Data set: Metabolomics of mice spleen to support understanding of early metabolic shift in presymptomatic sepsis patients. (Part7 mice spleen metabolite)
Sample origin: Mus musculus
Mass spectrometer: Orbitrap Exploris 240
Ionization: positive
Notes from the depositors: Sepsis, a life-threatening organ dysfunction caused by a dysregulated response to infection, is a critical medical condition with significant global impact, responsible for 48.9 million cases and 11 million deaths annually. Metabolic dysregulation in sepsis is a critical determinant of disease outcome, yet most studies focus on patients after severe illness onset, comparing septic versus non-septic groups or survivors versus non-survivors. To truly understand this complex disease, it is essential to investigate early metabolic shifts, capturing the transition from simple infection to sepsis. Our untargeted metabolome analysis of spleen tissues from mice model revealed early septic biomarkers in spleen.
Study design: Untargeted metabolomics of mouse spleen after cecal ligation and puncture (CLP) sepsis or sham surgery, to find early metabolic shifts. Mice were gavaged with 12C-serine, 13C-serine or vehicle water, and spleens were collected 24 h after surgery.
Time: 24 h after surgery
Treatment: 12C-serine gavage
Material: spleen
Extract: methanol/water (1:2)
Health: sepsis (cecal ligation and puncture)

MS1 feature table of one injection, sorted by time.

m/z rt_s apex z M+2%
715.136 285 4.0e5 - -
784.738 285 3.8e5 - -
693.456 285 3.0e5 - -
656.529 285 2.8e5 - -
659.872 285 2.7e5 - -
659.759 285 2.5e5 - -
303.179 286 2.1e6 2 -
424.217 286 9.3e5 - -
516.946 286 5.9e5 3 -
286.187 286 1.1e6 - -
219.712 286 7.7e5 - -
487.250 286 4.5e5 - -
208.653 286 3.6e5 - -
303.145 287 2.3e6 1 -
166.072 287 5.2e5 - -
286.685 287 3.0e5 - -
253.068 288 6.7e5 - -
238.124 288 6.6e5 - -
473.272 288 6.5e5 3 -
475.241 288 3.5e5 - -
488.265 288 2.1e6 2 -
398.203 288 1.7e6 - -
363.212 288 9.2e5 3 -
339.059 288 6.5e5 - -
319.866 288 5.4e5 3 -
264.095 288 4.9e5 - -
344.721 288 4.6e5 2 -
359.723 288 3.7e5 - -
323.887 288 3.0e5 3 -
242.114 289 1.9e6 - -
288.203 289 1.8e6 1 -
290.135 289 1.8e6 - -
485.326 289 7.0e5 2 -
407.207 289 5.6e5 - -
229.155 289 5.1e5 - -
414.905 289 3.9e5 3 -
375.223 289 3.7e5 - -
655.585 289 3.7e5 - -
272.124 289 3.6e5 - -
281.640 289 3.0e5 - -
273.108 289 2.9e5 - -
236.128 289 2.8e5 - -
655.385 289 2.6e5 - -
530.287 289 2.4e5 - -
592.655 290 1.9e6 3 -
258.145 290 6.1e5 - -
662.661 290 5.3e5 2 -
315.194 290 4.9e5 3 -
662.911 290 4.3e5 - -
530.330 290 3.3e5 - -
530.531 290 3.2e5 - -
530.130 290 2.6e5 - -
384.188 290 1.4e6 1 -
662.410 290 3.2e5 - -
400.230 290 2.7e5 - -
487.293 290 2.7e5 - -
156.138 290 2.5e5 - -
233.113 291 1.7e6 1 -
311.124 291 1.4e6 1 -
318.177 291 1.2e6 - -
416.262 291 9.3e5 - -
301.205 291 9.2e5 - -
279.101 291 6.5e5 1 -
261.090 291 6.2e5 - -
315.646 291 5.2e5 2 -
237.163 291 3.1e5 - -
294.197 291 2.9e5 - -
630.284 291 2.9e5 - -
255.095 291 2.8e5 - -
183.076 291 2.6e5 - -
222.656 292 8.9e5 2 -
252.159 292 7.7e5 1 -
359.265 292 7.2e5 - -
259.158 292 5.9e5 - -
104.071 292 4.9e5 - -
317.159 292 3.7e5 - -
341.709 292 3.5e5 - -
738.732 292 3.2e5 - -
378.753 292 3.2e5 - -
345.201 292 2.6e5 - -
306.166 292 1.1e6 - -
345.213 292 9.5e5 - -
375.235 292 9.3e5 - -
477.249 292 7.1e5 - -
445.733 292 6.4e5 - -
732.379 292 4.8e5 1 -
260.160 292 4.3e5 - -
187.108 292 3.8e5 - -
227.100 292 3.8e5 - -
517.161 292 3.8e5 - -
74.060 292 3.6e5 - -
171.113 292 2.5e5 - -
424.206 293 5.8e5 2 -
317.182 293 3.3e5 - -
440.225 293 2.9e5 - -
403.599 293 2.5e5 - -
495.273 294 9.3e5 2 -
603.262 294 7.5e5 - -
331.198 294 5.0e5 - -
336.729 294 4.4e5 - -
215.660 294 3.0e5 - -
237.176 294 2.6e5 - -
320.182 294 1.8e6 2 -
359.240 294 1.8e6 - -
244.129 294 1.3e6 1 -
384.711 294 1.0e6 2 -
349.185 294 7.6e5 - -
304.187 294 4.3e5 - -
293.711 294 4.0e5 - -
345.225 294 3.1e5 - -
402.246 294 2.6e5 - -
266.111 294 2.6e5 - -
388.238 295 1.9e6 2 -
317.218 295 1.3e6 1 -
401.731 295 1.0e6 2 -
222.656 295 8.5e5 - -
259.161 295 8.2e5 - -
401.982 295 8.1e5 - -
802.455 295 7.4e5 2 -
237.090 295 6.1e5 - -
426.246 295 3.5e5 - -
511.645 295 2.9e5 2 -
733.108 295 2.8e5 - -
489.249 296 1.8e6 2 -
614.172 296 1.7e6 - -
613.971 296 1.6e6 - -
154.050 296 1.6e6 - -
234.650 296 1.2e6 - -
613.770 296 9.9e5 1 -
468.293 296 8.3e5 - -
113.035 296 7.9e5 - -
251.064 296 7.5e5 - -
766.962 296 6.8e5 2 -
545.297 296 6.6e5 3 -
614.573 296 6.5e5 - -
511.978 296 5.0e5 - -
175.048 296 4.6e5 - -
476.277 296 3.8e5 2 -
272.682 296 3.6e5 - -
511.809 296 3.4e5 3 -
628.808 296 2.7e5 - -
628.665 296 2.5e5 - -
206.139 296 1.4e6 2 -
767.212 296 1.2e6 2 -
356.745 296 1.1e6 2 -
604.318 296 1.0e6 1 -
197.626 296 1.0e6 - -
614.372 296 8.1e5 - -
640.414 296 7.8e5 - -
283.158 296 7.8e5 1 -
318.631 296 7.6e5 - -
316.234 296 5.7e5 - -
168.066 296 5.2e5 - -
302.244 296 4.9e5 - -
427.278 296 4.8e5 - -
278.125 296 4.4e5 - -
270.145 296 3.6e5 - -
129.102 296 3.4e5 - -
471.220 297 2.3e6 - -
432.220 297 1.1e6 - -
260.635 297 8.2e5 - -
518.282 297 6.3e5 - -
621.373 297 6.2e5 - -
621.173 297 5.5e5 - -
776.214 297 4.1e5 - -
520.263 297 3.8e5 - -
620.973 297 3.8e5 - -
621.574 297 3.8e5 - -
318.127 297 3.5e5 - -
398.203 297 3.3e5 - -
361.172 297 3.3e5 - -
775.964 297 2.9e5 2 -
274.140 298 9.5e5 1 -
422.240 298 6.9e5 - -
116.071 298 4.1e5 - -
112.051 298 2.8e5 - -
301.150 298 2.5e5 - -
240.650 298 2.3e6 2 -
725.946 298 1.2e6 2 -
482.236 298 1.1e6 1 -
480.293 298 8.7e5 - -
384.704 298 8.0e5 2 -
483.266 298 8.0e5 3 -
144.066 298 7.1e5 - -
231.134 298 6.0e5 - -
357.225 298 4.6e5 - -
418.209 298 3.3e5 - -
607.319 298 3.0e5 - -
427.232 298 3.0e5 - -
482.930 298 2.9e5 - -
724.394 298 2.8e5 - -
229.663 298 2.5e5 - -
359.241 299 7.7e5 - -
368.229 299 6.4e5 - -
852.961 299 4.9e5 2 -
253.068 299 2.7e5 - -
291.119 300 1.1e6 - -
397.220 300 1.0e6 - -
273.108 300 8.4e5 - -
225.121 300 6.7e5 - -
